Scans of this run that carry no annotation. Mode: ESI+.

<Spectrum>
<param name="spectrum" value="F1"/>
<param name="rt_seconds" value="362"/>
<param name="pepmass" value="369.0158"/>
<mz>58.9625 97.9672 115.9785 133.9890 247.9307 319.0708 329.0638 337.0733 346.0794</mz>
<y>19.32 41.67 19.89 21.97 14.39 14.97 21.59 100.00 32.20</y>
</Spectrum>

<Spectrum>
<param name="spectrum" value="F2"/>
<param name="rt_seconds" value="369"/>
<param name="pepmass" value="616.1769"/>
<mz>498.1523 540.0081 555.1699 557.1639 558.1666 559.1697 572.1481 614.1806 616.1774</mz>
<y>1.29 1.12 2.50 33.35 13.15 2.47 1.43 7.84 100.00</y>
</Spectrum>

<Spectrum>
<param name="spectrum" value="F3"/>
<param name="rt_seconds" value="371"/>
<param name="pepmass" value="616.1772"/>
<mz>498.1486 540.0025 555.1693 556.1724 557.1635 558.1671 559.1701 572.1522 614.1807 616.1772</mz>
<y>1.61 1.05 2.50 1.14 33.42 13.70 2.46 1.10 8.42 100.00</y>
</Spectrum>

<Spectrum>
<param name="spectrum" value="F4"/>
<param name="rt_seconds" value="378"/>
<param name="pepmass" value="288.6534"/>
<mz>86.0967 104.1090 118.9212 124.9998 131.0035 136.9302 149.0134 154.9440 162.9496 172.9529 180.9580 181.0271 184.0740 185.0750 190.9640 198.9674 216.9768 228.9830 240.0987 246.9876 256.0031 258.0392</mz>
<y>21.64 18.51 6.68 35.13 12.60 19.42 9.88 24.56 8.21 22.68 12.11 24.35 100.00 6.54 21.15 14.33 20.04 11.76 20.87 6.54 9.47 6.26</y>
</Spectrum>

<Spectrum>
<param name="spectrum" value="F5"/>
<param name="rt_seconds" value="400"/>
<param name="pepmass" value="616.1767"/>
<mz>184.0755 289.9423 329.9621 393.9716 413.9815 415.9766 455.9897 475.9946 477.9914 498.1507 499.1507 540.0066 543.1514 555.1708 557.1638 558.0095 558.1647 559.1744 614.1803 614.3354 614.4000 616.1786</mz>
<y>4.56 1.86 1.21 2.57 1.27 2.08 2.23 1.86 4.42 2.82 1.31 11.72 1.32 2.51 32.06 2.31 12.82 1.74 7.35 1.21 3.12 100.00</y>
</Spectrum>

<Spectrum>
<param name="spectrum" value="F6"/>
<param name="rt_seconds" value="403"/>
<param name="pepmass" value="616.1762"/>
<mz>104.1086 184.0736 317.2062 331.9569 359.1866 393.9679 415.9777 455.9823 475.9902 477.9904 498.1572 540.0022 555.1743 556.1688 557.1636 558.0177 558.1697 559.1733 613.3760 614.1838 614.3424 616.1773</mz>
<y>1.19 1.59 1.94 1.77 1.88 1.65 2.17 1.78 1.72 3.14 1.23 4.93 2.80 1.57 25.73 2.74 9.82 2.68 1.19 7.58 8.20 100.00</y>
</Spectrum>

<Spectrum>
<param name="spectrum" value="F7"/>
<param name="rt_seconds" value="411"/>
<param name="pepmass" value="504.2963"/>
<mz>102.0918 104.1066 125.0000 184.0743 283.2632 284.2678 341.3084 380.3114 504.2961</mz>
<y>11.52 5.15 3.14 6.29 100.00 21.18 4.86 5.34 30.40</y>
</Spectrum>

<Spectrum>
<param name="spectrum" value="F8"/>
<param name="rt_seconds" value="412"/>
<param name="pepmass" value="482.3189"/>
<mz>283.2642 284.2685 341.3061 342.3105 482.3154</mz>
<y>100.00 19.38 20.47 6.00 4.66</y>
</Spectrum>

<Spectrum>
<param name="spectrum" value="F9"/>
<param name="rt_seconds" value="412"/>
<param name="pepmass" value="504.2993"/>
<mz>102.0904 120.9672 283.2639 284.2679 341.3056 380.3146 461.2687 504.2964</mz>
<y>7.07 3.49 100.00 21.14 5.27 6.42 4.69 31.71</y>
</Spectrum>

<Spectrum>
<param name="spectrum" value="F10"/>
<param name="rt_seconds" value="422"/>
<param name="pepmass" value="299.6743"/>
<mz>86.0956 104.1079 112.9908 124.9995 131.0024 136.9326 139.0319 149.0126 150.0387 154.9424 162.9455 163.0170 167.0251 172.9515 180.9608 184.0751 190.9643 192.9570 198.9700 216.9816 228.9783 244.0289</mz>
<y>12.78 46.51 18.25 39.40 17.32 10.74 10.94 12.78 9.03 11.20 12.12 8.83 8.63 26.81 21.61 100.00 14.10 7.31 25.17 16.60 19.70 8.17</y>
</Spectrum>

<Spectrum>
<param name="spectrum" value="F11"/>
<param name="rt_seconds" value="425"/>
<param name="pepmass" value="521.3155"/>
<mz>86.0971 104.1076 125.0004 184.0743 185.0771 258.1112 341.3071 506.3621</mz>
<y>4.82 23.51 6.13 100.00 3.47 3.10 5.84 3.81</y>
</Spectrum>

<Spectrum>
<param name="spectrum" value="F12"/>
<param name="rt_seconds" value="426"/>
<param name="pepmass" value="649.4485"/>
<mz>125.0004 184.0742 185.0768 207.9995 237.1124 341.3025 463.3050 467.3333 509.3571 616.1857 633.1721 646.4036 647.1913 647.7072 649.4515</mz>
<y>1.77 45.41 4.64 2.87 1.99 1.80 3.25 1.49 2.16 1.51 2.35 2.51 3.16 2.76 100.00</y>
</Spectrum>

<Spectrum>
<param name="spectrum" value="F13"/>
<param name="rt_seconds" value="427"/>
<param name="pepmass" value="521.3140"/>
<mz>86.0968 104.1076 125.0006 184.0744 185.0774 258.1109 341.3063 506.3630</mz>
<y>3.88 24.49 5.67 100.00 3.41 3.40 5.21 5.00</y>
</Spectrum>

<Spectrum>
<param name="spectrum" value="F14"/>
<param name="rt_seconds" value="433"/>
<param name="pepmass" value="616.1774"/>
<mz>184.0745 331.9554 341.3082 393.9729 413.9765 455.9865 475.9962 477.3380 477.9871 479.3375 540.0084 555.1692 556.1844 557.0938 557.1638 558.0201 558.1708 559.1730 575.2955 614.1745 616.1771</mz>
<y>7.86 3.60 4.01 6.52 3.14 5.47 6.12 3.70 6.99 3.23 21.72 2.52 2.42 3.54 30.42 6.03 13.05 3.05 4.01 8.11 100.00</y>
</Spectrum>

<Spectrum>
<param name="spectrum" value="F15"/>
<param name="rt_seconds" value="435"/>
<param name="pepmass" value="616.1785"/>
<mz>113.0587 184.0730 287.9529 331.9516 393.9706 415.9691 475.3347 475.9910 477.3291 477.9928 478.3208 540.0068 555.1724 557.1642 558.0194 558.1608 614.1768 616.1768</mz>
<y>2.31 4.76 2.07 2.45 3.14 2.15 2.50 4.57 3.00 6.92 2.13 10.77 3.70 25.42 7.66 9.31 6.22 100.00</y>
</Spectrum>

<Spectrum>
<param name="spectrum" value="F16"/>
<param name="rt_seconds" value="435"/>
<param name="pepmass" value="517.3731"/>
<mz>154.9450 184.0763 297.2790 449.2023 467.2052 517.3712</mz>
<y>1.82 2.98 2.32 2.05 2.71 100.00</y>
</Spectrum>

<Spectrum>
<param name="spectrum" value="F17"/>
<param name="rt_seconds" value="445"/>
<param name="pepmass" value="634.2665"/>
<mz>184.0742 185.0786 204.0321 311.2957 312.2975 368.3529 369.3600 453.3587 510.2841 511.2858 632.1630 634.2668</mz>
<y>18.96 4.83 19.01 100.00 20.94 18.79 3.79 5.00 41.02 11.36 3.32 42.46</y>
</Spectrum>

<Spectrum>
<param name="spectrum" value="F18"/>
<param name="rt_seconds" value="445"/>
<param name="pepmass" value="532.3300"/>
<mz>102.0927 184.0738 311.2953 312.2973 331.2159 408.3437 461.2622 532.3282</mz>
<y>12.57 5.40 100.00 24.26 4.90 7.85 3.61 29.35</y>
</Spectrum>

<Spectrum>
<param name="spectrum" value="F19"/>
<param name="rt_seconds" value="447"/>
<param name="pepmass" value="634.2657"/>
<mz>86.0968 142.9409 184.0737 204.0303 226.9522 311.2950 312.3012 342.3057 364.2621 368.3522 369.3513 453.3467 477.3626 493.3796 495.3667 510.2851 511.2918 632.1776 634.2664</mz>
<y>4.37 3.07 19.82 11.90 7.48 100.00 26.00 3.23 5.79 17.27 5.50 6.11 5.66 4.65 3.52 32.08 6.63 3.92 58.59</y>
</Spectrum>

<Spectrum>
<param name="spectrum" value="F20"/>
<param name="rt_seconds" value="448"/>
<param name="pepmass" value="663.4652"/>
<mz>184.0741 207.9978 341.2998 477.3541 481.3530 483.3708 523.4019 663.4653</mz>
<y>13.73 0.67 0.88 0.80 0.73 0.96 0.67 100.00</y>
</Spectrum>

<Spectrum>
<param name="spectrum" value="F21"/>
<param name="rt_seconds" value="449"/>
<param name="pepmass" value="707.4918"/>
<mz>184.0728 185.0791 311.2931 341.3045 523.4004 532.3198 644.0150 707.4902</mz>
<y>58.50 2.25 6.55 2.75 4.08 3.63 2.28 100.00</y>
</Spectrum>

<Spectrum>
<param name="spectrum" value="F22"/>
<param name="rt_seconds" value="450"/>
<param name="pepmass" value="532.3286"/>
<mz>102.0914 311.2956 312.2995 408.3450 409.3474 532.3288</mz>
<y>10.33 100.00 27.15 7.42 3.30 33.91</y>
</Spectrum>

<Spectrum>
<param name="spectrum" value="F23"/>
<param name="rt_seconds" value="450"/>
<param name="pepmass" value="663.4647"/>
<mz>155.0138 184.0737 273.1314 311.2961 341.3052 477.3561 478.3588 479.3743 481.3497 572.2471 640.7017 663.4661</mz>
<y>2.21 29.03 1.94 4.69 2.87 3.55 1.90 2.24 5.00 2.40 1.97 100.00</y>
</Spectrum>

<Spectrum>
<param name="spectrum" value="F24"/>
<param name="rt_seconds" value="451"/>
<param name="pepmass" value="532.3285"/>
<mz>102.0921 311.2952 312.2999 408.3462 532.3271</mz>
<y>10.73 100.00 24.10 7.75 39.40</y>
</Spectrum>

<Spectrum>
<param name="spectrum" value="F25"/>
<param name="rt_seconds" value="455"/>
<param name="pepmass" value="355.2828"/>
<mz>95.0843 303.1899 317.1742 335.1935 355.2827</mz>
<y>3.70 4.60 10.24 12.37 100.00</y>
</Spectrum>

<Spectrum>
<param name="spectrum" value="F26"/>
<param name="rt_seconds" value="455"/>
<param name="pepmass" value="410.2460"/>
<mz>184.0760 264.2651 311.3046 317.1830 337.2126 408.2318 410.2454</mz>
<y>12.07 6.48 5.45 7.59 9.31 10.76 100.00</y>
</Spectrum>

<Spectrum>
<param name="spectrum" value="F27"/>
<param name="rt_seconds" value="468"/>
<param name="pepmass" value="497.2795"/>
<mz>158.9655 180.9559 184.0723 258.0413 322.3491 323.3499 340.3582 362.2606 362.7634 371.2644 371.7641 380.2727 380.7815 385.1574 441.2187 442.2199 495.3073 497.2782</mz>
<y>3.38 2.70 8.96 2.84 5.37 2.92 3.38 11.56 4.05 6.62 4.48 5.01 4.45 2.99 24.65 6.33 3.63 100.00</y>
</Spectrum>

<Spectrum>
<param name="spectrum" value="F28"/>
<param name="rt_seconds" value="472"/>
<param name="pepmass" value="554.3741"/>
<mz>184.0750 299.1979 340.3300 426.3211 497.2850 551.3637 554.3734</mz>
<y>4.45 3.28 1.61 1.55 1.92 1.48 100.00</y>
</Spectrum>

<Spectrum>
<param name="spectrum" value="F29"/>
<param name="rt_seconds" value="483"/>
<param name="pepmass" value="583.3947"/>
<mz>117.0931 175.1328 184.0734 337.2005 389.2474 478.3393 519.2574 583.3933</mz>
<y>2.43 2.41 2.30 2.17 1.95 2.26 2.72 100.00</y>
</Spectrum>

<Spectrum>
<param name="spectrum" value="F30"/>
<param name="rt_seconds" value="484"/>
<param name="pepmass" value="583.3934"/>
<mz>117.0908 337.1997 478.3284 519.2582 558.0221 581.2998 581.3474 583.3947</mz>
<y>2.18 3.78 1.19 1.84 1.41 1.09 1.74 100.00</y>
</Spectrum>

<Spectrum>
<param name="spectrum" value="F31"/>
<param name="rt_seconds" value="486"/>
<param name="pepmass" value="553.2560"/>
<mz>184.0753 419.1889 551.3549 553.2567</mz>
<y>2.58 3.23 3.32 100.00</y>
</Spectrum>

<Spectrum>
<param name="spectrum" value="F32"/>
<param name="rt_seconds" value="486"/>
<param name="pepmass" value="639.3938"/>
<mz>636.4045 637.3044 637.3741 639.3934</mz>
<y>2.05 3.32 16.19 100.00</y>
</Spectrum>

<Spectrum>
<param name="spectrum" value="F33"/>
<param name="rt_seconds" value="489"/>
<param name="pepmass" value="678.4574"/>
<mz>158.9621 175.1333 184.0743 185.0743 495.4070 678.4568</mz>
<y>3.44 3.56 54.49 4.92 5.20 100.00</y>
</Spectrum>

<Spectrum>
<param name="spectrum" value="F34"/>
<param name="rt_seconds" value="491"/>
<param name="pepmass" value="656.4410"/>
<mz>184.0732 616.1797 617.1594 653.4082 654.4104 656.4399</mz>
<y>4.39 18.65 4.99 10.02 8.29 100.00</y>
</Spectrum>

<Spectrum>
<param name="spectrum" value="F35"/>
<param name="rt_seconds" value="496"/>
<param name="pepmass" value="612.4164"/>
<mz>157.1019 226.9530 447.2961 557.1565 558.1656 609.3883 612.4156</mz>
<y>1.44 1.49 1.87 3.12 1.44 1.68 100.00</y>
</Spectrum>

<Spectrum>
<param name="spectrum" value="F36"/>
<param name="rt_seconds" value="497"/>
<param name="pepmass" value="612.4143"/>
<mz>175.1330 184.0769 557.1583 563.3770 609.3750 612.4164</mz>
<y>1.81 1.18 2.72 0.98 0.96 100.00</y>
</Spectrum>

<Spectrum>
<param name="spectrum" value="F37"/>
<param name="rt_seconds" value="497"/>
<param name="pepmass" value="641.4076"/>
<mz>133.0911 146.9803 283.2691 439.3728 638.3864 638.4628 639.3940 641.4075</mz>
<y>1.93 3.88 2.60 2.23 5.24 6.48 60.01 100.00</y>
</Spectrum>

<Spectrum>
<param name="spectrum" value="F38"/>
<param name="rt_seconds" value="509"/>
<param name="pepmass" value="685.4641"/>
<mz>184.0759 317.2087 335.2227 337.2726 347.1670 373.2324 374.2368 391.2515 682.4470 683.4388 685.4628</mz>
<y>3.91 4.98 4.69 1.78 4.58 5.13 2.20 2.55 2.51 2.93 100.00</y>
</Spectrum>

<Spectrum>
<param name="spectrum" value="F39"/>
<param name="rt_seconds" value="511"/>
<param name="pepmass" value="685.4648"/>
<mz>184.0715 317.2088 327.2206 333.2070 347.1659 353.2263 373.2376 391.2331 683.4365 683.4957 685.4642</mz>
<y>2.05 2.29 1.60 2.25 2.45 1.89 1.92 2.23 3.57 1.47 100.00</y>
</Spectrum>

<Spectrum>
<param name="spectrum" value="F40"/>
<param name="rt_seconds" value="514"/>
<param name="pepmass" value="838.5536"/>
<mz>146.9813 184.0739 185.0785 207.9980 651.5336 652.5363 653.4756 653.5503 654.5536 655.4892 655.5643 656.4950 656.5719 776.5887 777.4669 779.4842 780.4831 835.6037 835.6699 836.5370 836.6000 838.5554</mz>
<y>5.83 100.00 7.58 5.77 12.77 5.62 7.18 11.10 5.08 16.75 9.82 7.18 4.43 4.08 5.08 13.72 7.45 5.26 3.65 5.28 3.42 16.49</y>
</Spectrum>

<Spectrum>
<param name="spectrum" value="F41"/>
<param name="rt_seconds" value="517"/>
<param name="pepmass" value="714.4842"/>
<mz>95.0863 117.0919 184.0738 185.0781 239.2361 338.2757 573.4495 575.5034 576.5045 577.5095 711.4443 712.4112 714.4825</mz>
<y>6.77 3.96 58.15 4.27 6.51 3.65 6.77 87.35 23.75 6.73 6.25 3.65 100.00</y>
</Spectrum>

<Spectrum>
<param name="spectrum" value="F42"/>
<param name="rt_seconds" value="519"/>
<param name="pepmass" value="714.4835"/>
<mz>184.0735 185.0759 263.2387 306.2781 313.2668 337.2676 575.5036 576.5105 577.4818 577.5167 712.4691 714.4832</mz>
<y>63.33 4.14 4.34 5.10 6.00 6.00 82.28 23.58 4.43 7.96 6.52 100.00</y>
</Spectrum>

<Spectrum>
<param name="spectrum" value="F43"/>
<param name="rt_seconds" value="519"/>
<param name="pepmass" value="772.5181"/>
<mz>164.0112 184.0736 185.0762 226.9516 387.2902 629.5503 631.4995 632.5010 729.4854 769.4916 769.5732 770.4971 772.5096</mz>
<y>3.73 100.00 5.98 3.15 5.16 8.67 6.77 3.69 7.45 4.66 3.19 5.49 26.88</y>
</Spectrum>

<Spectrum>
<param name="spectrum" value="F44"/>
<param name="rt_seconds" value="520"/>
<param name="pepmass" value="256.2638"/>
<mz>69.0697 70.0652 83.0858 84.0808 97.1018 98.0968 224.2389 238.2535 239.2547 256.2625</mz>
<y>5.17 14.15 9.27 30.71 4.73 5.80 4.83 20.72 5.80 100.00</y>
</Spectrum>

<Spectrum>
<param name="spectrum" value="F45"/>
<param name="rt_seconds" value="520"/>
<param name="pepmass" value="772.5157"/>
<mz>164.0089 184.0737 185.0781 226.9510 385.2708 387.2908 628.5360 629.5450 630.5600 631.5015 729.4811 769.4868 770.5083 772.5077</mz>
<y>9.57 100.00 7.64 5.82 3.69 3.19 3.02 7.68 3.36 6.20 7.92 5.28 3.57 24.35</y>
</Spectrum>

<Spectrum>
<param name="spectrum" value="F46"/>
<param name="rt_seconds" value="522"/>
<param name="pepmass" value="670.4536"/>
<mz>117.0900 184.0726 283.2665 311.2617 311.2918 389.2551 667.4148 668.4446 670.4558</mz>
<y>1.18 1.45 2.31 1.94 1.92 2.50 2.81 2.08 100.00</y>
</Spectrum>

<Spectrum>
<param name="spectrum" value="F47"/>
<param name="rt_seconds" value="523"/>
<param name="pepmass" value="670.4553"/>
<mz>115.0745 175.1372 184.0760 283.2711 311.2572 311.2964 447.3001 667.4155 668.4312 670.4551</mz>
<y>0.71 1.17 1.40 2.63 3.41 1.51 1.37 1.58 1.39 100.00</y>
</Spectrum>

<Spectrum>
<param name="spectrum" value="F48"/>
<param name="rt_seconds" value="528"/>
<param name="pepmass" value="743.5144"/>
<mz>164.0073 184.0736 265.2542 599.5005 600.5049 601.5168 602.5215 603.5311 605.4909 605.5507 703.4669 704.4670</mz>
<y>7.39 100.00 3.23 5.57 4.38 34.06 12.41 7.85 4.61 5.15 9.92 3.31</y>
</Spectrum>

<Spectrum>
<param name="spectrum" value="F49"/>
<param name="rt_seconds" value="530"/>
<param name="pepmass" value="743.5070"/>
<mz>164.0090 184.0733 185.0753 279.2658 601.5173 602.5182 603.5309 605.4957 605.5542 703.4625 704.4719 743.5027</mz>
<y>4.67 100.00 4.65 3.70 33.45 9.88 8.76 4.80 7.60 11.27 5.24 40.55</y>
</Spectrum>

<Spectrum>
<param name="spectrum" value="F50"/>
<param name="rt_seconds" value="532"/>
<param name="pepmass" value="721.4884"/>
<mz>119.0851 121.1033 129.0533 149.1326 164.0082 184.0738 185.0804 203.1796 266.2846 279.2679 330.2785 361.2726 362.2787 364.2574 542.4962 577.5152 583.5048 666.4809 681.4728 718.4444 719.4891 721.4883</mz>
<y>5.01 4.61 4.91 4.16 6.13 83.15 4.83 10.69 6.81 17.85 4.26 100.00 15.50 18.15 6.79 4.38 11.36 9.84 4.03 4.01 4.03 57.71</y>
</Spectrum>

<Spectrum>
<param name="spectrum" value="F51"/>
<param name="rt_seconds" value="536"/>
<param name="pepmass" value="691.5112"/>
<mz>117.0917 175.1346 184.0731 313.1999 331.2094 339.2924 353.2279 354.2374 389.2580 409.2557 410.2585 437.2087 447.2891 505.3362 506.3437 563.3723 621.4231 688.4810 688.7774 689.1224 689.4891 691.5096</mz>
<y>2.39 1.61 4.99 1.28 1.44 1.64 7.04 1.38 1.38 3.76 1.54 1.37 2.35 2.21 1.41 1.89 1.23 6.76 1.38 1.34 15.88 100.00</y>
</Spectrum>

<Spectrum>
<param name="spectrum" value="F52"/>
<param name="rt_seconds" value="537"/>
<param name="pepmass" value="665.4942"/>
<mz>311.2921 317.2074 331.1913 351.2152 353.2352 407.2405 409.2622 622.0242 662.3969 662.4663 663.4758 665.4905</mz>
<y>5.62 6.97 3.42 4.32 6.61 3.55 3.82 3.87 5.89 17.46 71.14 100.00</y>
</Spectrum>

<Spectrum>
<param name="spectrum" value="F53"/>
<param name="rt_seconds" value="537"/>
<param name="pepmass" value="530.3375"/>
<mz>527.3906 528.3289 528.3918 530.3360</mz>
<y>49.22 18.46 16.41 100.00</y>
</Spectrum>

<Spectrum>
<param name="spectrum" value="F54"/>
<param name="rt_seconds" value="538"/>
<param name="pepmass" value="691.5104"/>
<mz>117.0907 157.1066 175.1350 184.0737 186.1274 233.1724 331.2061 353.2282 389.2472 409.2565 447.2843 505.3269 563.3693 621.4188 679.4634 688.4794 688.7826 689.1237 689.4072 689.4886 689.7944 691.5088</mz>
<y>5.45 2.56 3.13 16.81 2.31 3.34 2.60 7.03 6.16 3.18 4.58 3.07 3.67 3.40 2.78 12.19 2.27 3.23 3.40 23.52 2.29 100.00</y>
</Spectrum>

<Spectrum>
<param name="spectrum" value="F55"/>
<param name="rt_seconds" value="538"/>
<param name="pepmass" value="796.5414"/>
<mz>86.0972 146.9823 184.0734 185.0754 611.4641 613.4765 614.4835 615.4924 651.5324 652.5372 653.5363 655.5630 737.4678 738.4750 739.4783 780.5526 794.5345 795.0347 796.5428</mz>
<y>3.42 15.48 100.00 4.85 4.10 39.18 15.00 5.72 3.49 9.42 4.03 5.62 35.84 19.17 5.12 4.63 37.50 28.83 36.40</y>
</Spectrum>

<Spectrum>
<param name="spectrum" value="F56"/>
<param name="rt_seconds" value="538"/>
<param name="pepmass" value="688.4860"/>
<mz>117.0906 175.1324 184.0739 331.2065 339.3001 351.2166 353.2349 371.2413 389.2460 390.2437 409.2543 447.2905 448.2895 505.3338 563.3730 621.4016 679.4456 685.3363 685.4625 686.4594 686.9509 688.4793</mz>
<y>18.32 6.93 28.66 7.66 5.53 9.33 5.73 6.06 13.53 6.13 10.20 13.26 5.53 9.53 8.93 10.40 9.86 5.33 100.00 47.57 16.65 32.92</y>
</Spectrum>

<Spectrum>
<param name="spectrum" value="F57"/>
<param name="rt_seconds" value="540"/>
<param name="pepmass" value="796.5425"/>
<mz>86.0961 146.9821 184.0731 185.0744 573.4830 611.4620 613.4766 614.4801 615.4907 651.5292 652.5343 653.5355 655.5647 737.4700 738.4734 739.4799 780.5516 794.5342 795.0375 796.5406</mz>
<y>4.78 15.20 100.00 6.03 3.45 5.26 39.97 19.04 5.86 4.68 12.04 4.60 6.65 39.67 20.08 4.74 4.28 36.08 27.27 43.38</y>
</Spectrum>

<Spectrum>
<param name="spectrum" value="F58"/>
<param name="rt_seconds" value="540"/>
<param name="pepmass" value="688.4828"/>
<mz>117.0908 184.0726 185.0730 313.1975 339.2875 340.2850 349.1967 353.2213 389.2444 421.2451 447.2842 505.3325 563.3691 621.4174 685.4589 686.4598 686.9531 688.4801</mz>
<y>9.45 21.59 6.60 7.42 9.05 6.52 6.19 10.51 11.57 6.52 8.39 11.17 7.66 6.60 100.00 73.04 29.91 31.30</y>
</Spectrum>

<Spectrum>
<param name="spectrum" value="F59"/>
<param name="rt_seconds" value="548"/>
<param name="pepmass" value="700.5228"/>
<mz>81.0705 95.0845 121.1016 123.1154 135.1163 184.0731 226.9492 263.2365 266.2816 279.2690 306.2794 313.2748 337.2723 338.2758 339.2860 360.3221 361.3276 364.2574 559.5023 560.5078 678.7792 679.1070</mz>
<y>3.51 4.46 4.08 4.54 3.01 69.87 3.66 4.06 5.97 10.78 3.51 9.42 100.00 16.60 15.05 20.43 3.89 15.36 9.90 4.86 3.07 3.41</y>
</Spectrum>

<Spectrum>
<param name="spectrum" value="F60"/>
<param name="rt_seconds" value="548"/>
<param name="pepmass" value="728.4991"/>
<mz>146.9811 184.0728 305.2823 337.2729 338.2762 339.2862 340.2916 341.3045 361.2709 362.2748 390.2720 523.4712 542.4869 544.5018 545.4507 546.4643 585.5218 586.5270 666.4800 668.4960 669.4460 728.4945</mz>
<y>13.33 30.00 2.09 22.86 3.92 20.86 4.36 2.54 4.44 3.41 3.63 3.36 2.89 3.22 5.64 2.94 6.45 3.29 3.57 4.77 5.66 100.00</y>
</Spectrum>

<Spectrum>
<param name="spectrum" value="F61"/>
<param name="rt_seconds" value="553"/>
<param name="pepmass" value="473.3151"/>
<mz>249.0661 305.1294 306.1339 361.1290 361.1914 362.1936 417.2536 418.2593 471.3327 473.3135</mz>
<y>22.44 55.71 12.27 3.87 100.00 28.78 20.63 5.29 3.63 4.22</y>
</Spectrum>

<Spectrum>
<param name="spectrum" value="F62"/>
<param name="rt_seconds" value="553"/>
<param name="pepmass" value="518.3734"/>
<mz>249.0665 305.1286 306.1296 361.1907 362.1944 417.2519 418.2579 451.3726 473.3140 474.3207</mz>
<y>4.69 28.30 4.61 100.00 27.66 53.91 16.74 3.63 35.11 9.56</y>
</Spectrum>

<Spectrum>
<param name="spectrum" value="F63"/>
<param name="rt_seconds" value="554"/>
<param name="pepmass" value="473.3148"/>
<mz>184.8885 249.0641 305.1289 306.1320 361.1906 362.1956 417.2526 418.2598 473.3183</mz>
<y>4.17 27.29 59.67 13.76 100.00 27.91 15.56 5.01 3.52</y>
</Spectrum>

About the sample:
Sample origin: Mus musculus
MS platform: impact
Preparation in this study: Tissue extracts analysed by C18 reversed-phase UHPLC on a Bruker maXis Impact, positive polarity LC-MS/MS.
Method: C18 RP-UHPLC positive maXis Impact
Material: vagina
Treatment: Trichomonas colonization
MassIVE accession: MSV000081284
